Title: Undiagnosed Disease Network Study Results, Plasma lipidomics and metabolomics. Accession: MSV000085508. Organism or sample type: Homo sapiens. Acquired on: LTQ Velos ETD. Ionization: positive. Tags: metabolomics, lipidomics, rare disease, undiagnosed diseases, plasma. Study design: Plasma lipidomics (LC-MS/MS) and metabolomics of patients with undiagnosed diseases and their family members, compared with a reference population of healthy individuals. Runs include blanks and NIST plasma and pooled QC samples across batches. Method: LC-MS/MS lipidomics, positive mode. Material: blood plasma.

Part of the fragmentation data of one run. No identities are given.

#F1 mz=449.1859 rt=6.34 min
[117.0979,1.3]
[147.0133,7.7]
[151.1864,1.3]
[165.0658,3.0]
[210.9811,1.0]
[212.9983,1.9]
[243.0244,100.0]
[299.0363,1.4]
[361.1130,1.6]
[393.1458,2.4]
[417.1572,27.6]
[431.3452,2.5]

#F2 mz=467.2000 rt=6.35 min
[119.1411,1.0]
[165.0636,1.0]
[183.0616,3.4]
[197.0627,20.7]
[215.0593,20.6]
[228.9996,6.0]
[243.0222,24.1]
[261.0384,29.8]
[337.2074,1.2]
[341.2830,1.1]
[371.2193,42.6]
[379.2927,1.7]
[389.2309,100.0]
[407.2950,1.9]
[411.2499,2.5]
[417.1774,19.8]
[431.3837,2.2]
[435.1999,62.9]
[449.2177,81.1]
[458.8324,1.7]

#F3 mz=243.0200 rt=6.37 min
[67.0973,2.1]
[83.1010,6.1]
[97.0303,3.2]
[98.9787,3.2]
[117.0384,3.4]
[142.9481,1.2]
[147.0159,100.0]
[159.0702,1.0]
[161.1210,1.0]
[163.0518,1.8]
[165.0296,47.9]
[183.1760,1.6]
[197.1978,1.7]
[201.1794,1.2]
[210.9594,14.4]
[213.0080,18.2]
[224.2463,1.0]
[225.2011,7.1]

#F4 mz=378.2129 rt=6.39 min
[91.0998,5.8]
[99.1053,74.6]
[109.1277,15.8]
[113.1496,24.2]
[118.1009,6.2]
[123.1197,21.8]
[127.1079,5.8]
[131.0934,5.6]
[132.1160,6.0]
[137.1105,12.2]
[141.1292,24.0]
[142.0618,14.4]
[155.0948,6.8]
[157.1735,34.7]
[159.1375,8.6]
[169.1742,10.3]
[179.1130,6.9]
[181.1544,6.8]
[191.0777,5.6]
[195.1068,7.9]
[231.1670,14.2]
[248.2300,20.6]
[256.1605,6.9]
[258.2539,8.5]
[286.8060,6.7]
[289.2119,5.4]
[290.3051,11.4]
[315.2972,10.5]
[318.2929,25.8]
[320.3767,11.7]
[331.7453,8.4]
[332.3809,11.8]
[343.2338,28.3]
[359.3671,25.3]
[360.2985,100.0]
[361.2412,81.1]

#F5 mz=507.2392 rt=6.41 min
[169.1607,4.9]
[184.0283,9.8]
[237.1158,4.8]
[263.1430,4.8]
[269.1556,6.4]
[279.1830,5.6]
[281.1233,5.2]
[291.1709,4.7]
[293.1625,9.0]
[305.2905,5.7]
[307.2134,7.2]
[319.2581,5.6]
[321.1667,7.1]
[335.1789,4.7]
[377.2928,10.9]
[393.3576,7.5]
[403.3650,9.4]
[407.2469,14.3]
[409.1646,4.7]
[419.3402,13.7]
[425.4656,5.9]
[429.3532,7.0]
[433.3898,8.7]
[435.2951,4.9]
[445.4380,8.5]
[447.2392,45.7]
[448.1352,5.6]
[449.3055,12.9]
[461.4212,15.8]
[471.4089,12.6]
[472.2964,9.3]
[488.5153,44.5]
[489.3744,100.0]
[490.3264,22.5]
[497.8033,7.2]
[498.8362,23.1]

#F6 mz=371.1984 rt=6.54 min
[83.0745,6.9]
[151.0942,1.9]
[159.0638,45.8]
[165.0321,9.6]
[211.0714,6.1]
[215.0815,100.0]
[271.1805,2.5]
[315.1650,6.9]
[353.4038,3.7]

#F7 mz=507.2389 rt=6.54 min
[121.0951,13.7]
[121.1005,15.0]
[146.9822,100.0]
[242.0312,16.9]
[272.7926,18.2]
[366.9388,16.6]
[383.2554,23.1]
[420.2746,16.1]
[447.2766,42.0]

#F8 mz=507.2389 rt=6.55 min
[147.0656,7.1]
[237.1719,7.3]
[277.2640,8.5]
[279.1888,12.1]
[291.2752,7.7]
[293.1579,7.3]
[303.3383,9.5]
[307.2307,10.9]
[321.1306,7.7]
[335.3178,6.7]
[343.3520,7.2]
[349.2027,12.5]
[351.3150,9.4]
[361.3125,8.0]
[363.4144,7.4]
[377.3112,17.9]
[383.2877,71.7]
[391.3221,11.7]
[393.1881,11.5]
[403.4222,6.7]
[407.3024,8.8]
[419.2682,25.4]
[433.4158,7.3]
[443.3319,8.9]
[445.5140,9.3]
[447.3560,44.3]
[449.3197,14.2]
[461.4115,10.2]
[463.1830,13.6]
[471.4756,12.8]
[472.4000,9.3]
[476.6886,6.6]
[488.7239,33.7]
[489.5612,100.0]
[490.4041,22.3]
[498.9277,51.3]

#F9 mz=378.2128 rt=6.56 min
[93.0757,12.4]
[95.1212,17.3]
[97.0293,35.5]
[99.0232,66.6]
[109.1275,12.8]
[111.1240,23.5]
[113.1510,35.6]
[115.0749,54.8]
[123.1555,20.0]
[125.1409,7.0]
[127.0727,6.6]
[129.0873,7.5]
[131.0683,8.9]
[137.1381,12.1]
[139.1574,7.4]
[141.1346,23.7]
[142.0756,7.2]
[143.1206,6.1]
[155.1804,12.6]
[157.0362,51.7]
[179.1833,6.6]
[191.2085,7.8]
[195.1223,12.9]
[245.9776,6.2]
[248.1163,38.0]
[258.9747,6.9]
[262.2176,6.5]
[282.3516,6.5]
[290.3595,7.4]
[315.1280,7.2]
[318.2262,22.7]
[332.3834,9.0]
[342.3787,14.1]
[343.2061,19.5]
[360.3118,100.0]
[361.1587,63.9]

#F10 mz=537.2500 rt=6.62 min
[97.0643,2.6]
[123.0417,5.7]
[304.9035,11.3]
[322.9151,15.6]
[323.1540,3.4]
[360.8319,3.9]
[399.3101,3.8]
[419.8528,38.4]
[435.8505,8.9]
[436.8575,4.2]
[453.8551,10.7]
[460.4865,2.9]
[477.8782,6.9]
[478.8672,100.0]

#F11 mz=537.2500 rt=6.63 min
[249.1337,4.1]
[265.2222,4.5]
[267.0414,4.0]
[279.1954,5.5]
[281.2444,6.1]
[293.1616,7.4]
[305.1969,4.1]
[307.1263,4.4]
[309.2022,5.6]
[337.3101,5.1]
[349.2398,7.1]
[351.2128,5.1]
[365.2684,5.4]
[377.3364,5.5]
[379.3471,4.0]
[391.4792,4.9]
[405.2801,3.9]
[407.3166,15.3]
[419.7099,38.6]
[421.2229,7.0]
[423.3188,9.7]
[433.4159,4.1]
[437.1455,4.9]
[449.3322,9.0]
[463.3876,3.9]
[476.7769,9.4]
[479.0591,100.0]
[491.4223,5.8]
[501.4746,11.5]
[504.1910,7.8]
[518.3861,10.0]
[519.4138,75.5]
[520.2916,32.2]
[527.1107,5.9]
[528.1071,30.3]
[528.9943,4.9]

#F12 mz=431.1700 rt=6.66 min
[159.0619,4.5]
[185.1578,1.3]
[213.1829,1.7]
[215.1592,15.7]
[223.1041,4.6]
[241.2027,17.5]
[243.1204,4.8]
[271.2273,39.0]
[279.0870,17.7]
[299.0652,2.2]
[300.1696,4.0]
[301.1611,7.8]
[302.1729,1.4]
[311.3091,7.2]
[312.2943,2.5]
[319.0241,17.6]
[335.1751,100.0]
[353.1910,8.6]
[371.2957,1.4]
[375.1095,98.7]
[395.4575,1.5]
[412.4175,2.4]
[413.3030,14.7]
[414.3092,3.3]

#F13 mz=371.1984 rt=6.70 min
[83.0841,7.2]
[101.0243,6.2]
[133.1594,1.4]
[147.0558,1.3]
[151.2002,2.0]
[159.0283,44.7]
[164.9914,12.5]
[211.1484,7.8]
[215.0609,100.0]
[215.8614,2.0]
[239.1281,1.9]
[241.1374,2.2]
[255.1685,2.0]
[259.2484,3.4]
[268.2958,7.2]
[271.2482,4.5]
[283.1379,4.4]
[297.2648,1.5]
[311.1538,4.3]
[312.9837,1.3]
[315.1312,7.5]
[325.2023,3.7]
[327.3898,1.5]
[335.3126,2.1]
[352.3468,1.4]
[353.2043,14.7]
[354.3405,1.6]
[362.6757,1.8]

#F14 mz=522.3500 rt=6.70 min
[104.1069,3.8]
[125.0000,2.2]
[184.0737,100.0]
[185.0773,40.6]
[186.0780,27.0]
[504.3355,3.8]
[522.3553,2.1]

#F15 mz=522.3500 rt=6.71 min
[125.0730,1.2]
[184.0685,73.2]
[185.0735,32.1]
[186.0782,22.2]
[502.4117,4.2]
[503.5312,12.9]
[504.4217,100.0]
[505.4903,1.7]

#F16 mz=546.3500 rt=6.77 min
[104.1070,42.0]
[105.1102,11.7]
[106.1108,1.5]
[125.0000,2.4]
[184.0738,100.0]
[185.0773,34.6]
[186.0782,20.0]
[258.1115,1.3]
[527.3323,1.5]
[528.3361,8.8]
[546.3459,15.3]

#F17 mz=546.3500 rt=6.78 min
[184.0761,32.6]
[185.0702,10.2]
[186.0718,3.3]
[526.6320,5.4]
[527.3868,100.0]
[528.3629,81.6]
[529.3609,19.1]

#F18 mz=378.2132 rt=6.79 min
[85.0636,10.2]
[97.0833,31.4]
[101.1231,18.3]
[109.1505,6.9]
[111.1152,19.0]
[113.0896,27.4]
[115.0729,37.5]
[121.0792,6.7]
[123.0671,17.6]
[137.1504,7.7]
[141.0683,21.7]
[142.1590,12.7]
[149.1345,5.5]
[151.0424,6.6]
[155.0387,6.8]
[157.0842,35.8]
[159.1913,8.9]
[191.1716,4.9]
[193.8044,8.2]
[195.1529,10.6]
[231.1443,8.5]
[248.1437,29.2]
[279.9063,7.1]
[290.2677,10.6]
[291.9573,7.5]
[293.0005,6.4]
[304.1347,5.4]
[318.3113,12.8]
[320.3097,6.3]
[326.9475,8.1]
[332.0981,13.5]
[342.3360,18.4]
[343.2707,14.6]
[359.3321,18.5]
[360.3811,100.0]
[361.2696,76.5]

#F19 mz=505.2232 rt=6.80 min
[319.2476,3.3]
[361.2819,4.4]
[363.3761,6.9]
[364.3979,6.5]
[375.2811,3.8]
[391.2982,3.1]
[405.1758,4.5]
[407.3506,6.2]
[417.4944,6.7]
[443.3615,3.2]
[444.3980,3.4]
[445.3315,22.8]
[446.4103,4.6]
[447.4248,4.2]
[449.2969,3.5]
[459.4840,4.7]
[461.3883,4.0]
[468.4605,5.7]
[469.4241,6.8]
[470.3203,4.2]
[486.4321,16.3]
[487.4047,100.0]
[488.4254,38.6]

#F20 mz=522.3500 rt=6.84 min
[184.1060,23.1]
[185.0896,7.1]
[186.1195,1.4]
[502.8101,3.5]
[503.4331,100.0]
[504.3445,34.7]

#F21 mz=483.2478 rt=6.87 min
[95.0852,0.6]
[104.1070,15.6]
[105.1103,1.2]
[146.9821,22.8]
[176.9928,0.7]
[184.0737,37.7]
[185.0773,2.6]
[258.1115,0.8]
[299.2585,1.0]
[337.2745,12.1]
[359.2566,1.6]
[405.2410,0.5]
[439.2229,3.0]
[464.3142,3.6]
[465.3190,1.0]
[483.2492,100.0]

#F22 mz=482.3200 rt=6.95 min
[104.1123,11.7]
[146.9328,7.0]
[184.0876,27.6]
[337.3245,4.3]
[359.2893,5.7]
[439.2838,2.0]
[464.3387,100.0]
[465.4588,5.3]

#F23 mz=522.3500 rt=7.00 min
[104.1070,45.2]
[105.1102,14.1]
[106.1106,1.3]
[125.0003,1.7]
[184.0737,100.0]
[185.0774,36.8]
[186.0780,25.5]
[258.1114,1.2]
[339.2808,1.9]
[445.2612,1.2]
[461.2021,1.8]
[504.3361,12.1]
[522.3467,28.3]

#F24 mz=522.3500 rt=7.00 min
[184.0733,18.3]
[185.0833,7.5]
[186.0987,4.7]
[461.2975,1.4]
[502.4361,3.6]
[503.4590,19.5]
[504.4054,100.0]
[505.3748,1.2]

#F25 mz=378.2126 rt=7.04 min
[97.0555,26.8]
[99.0525,37.4]
[101.1243,23.9]
[109.1487,10.1]
[111.1358,18.8]
[113.0199,23.2]
[115.1125,20.3]
[125.0834,5.5]
[131.1322,5.9]
[155.1602,18.8]
[157.1098,40.5]
[159.1783,7.4]
[169.1503,6.4]
[191.2347,5.8]
[195.2044,10.4]
[203.1687,6.9]
[248.2208,29.2]
[280.2866,4.9]
[285.1389,4.9]
[290.3225,9.3]
[303.2138,5.5]
[304.2843,4.7]
[318.3109,19.4]
[320.2671,4.8]
[322.1234,7.9]
[327.3338,6.8]
[332.3423,5.9]
[334.2590,11.9]
[336.4067,4.9]
[342.3809,7.1]
[343.2536,13.7]
[348.2266,4.7]
[360.3209,100.0]
[361.1978,88.2]
[369.2318,6.1]
[369.8717,4.9]

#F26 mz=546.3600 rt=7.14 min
[125.0083,2.2]
[169.1075,1.2]
[184.0488,94.1]
[416.3147,1.5]
[451.3680,1.1]
[469.3282,2.4]
[471.2226,1.0]
[486.3302,2.2]
[488.3804,1.5]
[510.5283,2.0]
[511.3243,5.4]
[527.4476,3.1]
[528.3910,100.0]
[529.3718,40.5]
[537.3296,1.3]

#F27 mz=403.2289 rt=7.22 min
[149.1036,2.5]
[191.1621,1.8]
[195.1736,2.0]
[197.1395,2.1]
[233.2968,2.4]
[255.1859,2.6]
[269.1331,2.9]
[271.1390,2.5]
[273.1119,5.8]
[277.3121,1.7]
[283.3085,30.4]
[284.2722,12.5]
[287.2271,2.6]
[291.1601,11.3]
[302.2150,1.8]
[303.2906,1.8]
[305.1548,2.3]
[313.1751,2.1]
[319.2615,1.8]
[327.3911,3.0]
[329.1089,100.0]
[333.1842,1.8]
[342.1108,2.5]
[343.1970,11.2]
[345.2850,4.3]
[347.2662,2.2]
[357.0638,3.9]
[359.3364,4.3]
[361.1706,11.7]
[366.6510,1.8]
[367.3454,5.5]
[368.1949,3.0]
[375.3499,2.1]
[384.3585,8.1]
[385.2521,44.9]
[386.1471,14.9]

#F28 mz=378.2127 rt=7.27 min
[97.0860,27.5]
[99.0549,51.3]
[101.0784,19.1]
[109.1054,7.7]
[111.1103,15.4]
[113.0580,25.8]
[115.1185,25.8]
[123.1354,13.6]
[124.9767,5.3]
[141.0889,17.1]
[142.1729,7.5]
[155.0690,10.0]
[157.1462,30.1]
[165.1145,4.8]
[195.1722,14.3]
[202.9771,4.1]
[231.1419,8.8]
[248.2094,22.9]
[276.2017,5.0]
[278.2389,4.8]
[287.2715,6.9]
[289.2854,8.5]
[292.7946,4.9]
[301.2336,5.2]
[311.2317,5.4]
[317.2915,4.5]
[318.2202,11.5]
[320.2070,3.9]
[333.3558,5.8]
[336.3425,5.6]
[342.3536,7.4]
[343.3035,14.7]
[359.4143,24.1]
[360.3361,100.0]
[361.3115,58.8]
[369.6914,4.0]

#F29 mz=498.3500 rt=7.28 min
[104.1070,3.9]
[105.1100,1.2]
[184.0737,100.0]
[185.0773,39.4]
[186.0781,31.1]
[480.3349,2.5]
[498.3463,2.3]

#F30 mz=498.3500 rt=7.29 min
[124.9762,1.7]
[184.0452,97.7]
[185.0596,37.0]
[186.0644,20.1]
[478.3354,4.6]
[479.3769,71.6]
[480.3544,100.0]
[481.3485,1.8]
